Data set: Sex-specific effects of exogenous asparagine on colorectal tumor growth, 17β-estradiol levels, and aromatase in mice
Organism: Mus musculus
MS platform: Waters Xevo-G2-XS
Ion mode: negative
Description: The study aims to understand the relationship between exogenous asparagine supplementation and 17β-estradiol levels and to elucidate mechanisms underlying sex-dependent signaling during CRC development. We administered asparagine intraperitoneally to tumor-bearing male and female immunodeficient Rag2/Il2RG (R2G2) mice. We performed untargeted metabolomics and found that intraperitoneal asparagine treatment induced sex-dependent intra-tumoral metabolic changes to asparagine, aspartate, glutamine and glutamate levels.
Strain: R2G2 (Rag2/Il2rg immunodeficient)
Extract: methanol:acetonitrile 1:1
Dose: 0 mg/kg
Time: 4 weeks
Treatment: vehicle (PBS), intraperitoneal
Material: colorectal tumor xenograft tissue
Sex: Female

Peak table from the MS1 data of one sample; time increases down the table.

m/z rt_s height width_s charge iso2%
736.532 83 1.0e3 3 - -
938.538 83 1.0e3 6 - -
243.193 83 2.2e3 8 - -
811.681 83 1.9e3 24 1 -
844.639 83 1.7e3 17 - -
172.990 84 9.2e3 21 - -
742.535 84 4.9e3 8 - -
826.636 84 2.3e3 14 - -
861.570 84 2.0e3 3 - -
812.585 84 1.6e3 5 - -
718.533 84 1.4e3 19 - -
807.515 84 1.1e3 23 - -
801.560 84 4.2e3 46 - -
282.251 84 2.2e3 1 - -
877.580 84 2.0e3 3 - -
462.268 84 1.6e3 14 - -
508.304 84 1.2e3 8 - -
787.528 84 1.1e3 1 - -
940.767 84 9.9e2 3 - -
315.252 84 3.7e3 22 - -
806.645 84 2.4e3 17 - -
327.220 84 1.2e3 3 - -
710.611 84 1.2e3 6 - -
908.632 84 1.0e3 15 - -
735.531 84 9.5e2 15 - -
814.600 84 9.4e2 3 - -
770.505 85 9.2e3 20 - -
763.558 85 2.1e3 19 - -
879.586 85 2.0e3 8 - -
788.580 85 1.3e3 4 - -
746.616 85 1.1e3 8 - -
886.594 85 1.1e3 3 - -
907.634 85 1.0e3 4 - -
855.672 85 6.5e3 20 - -
853.655 85 2.5e3 14 - -
285.096 85 1.8e3 1 - -
874.678 85 1.5e3 8 1 -
903.598 85 1.3e3 21 - -
816.503 85 1.2e3 4 - -
745.618 85 1.1e3 2 - -
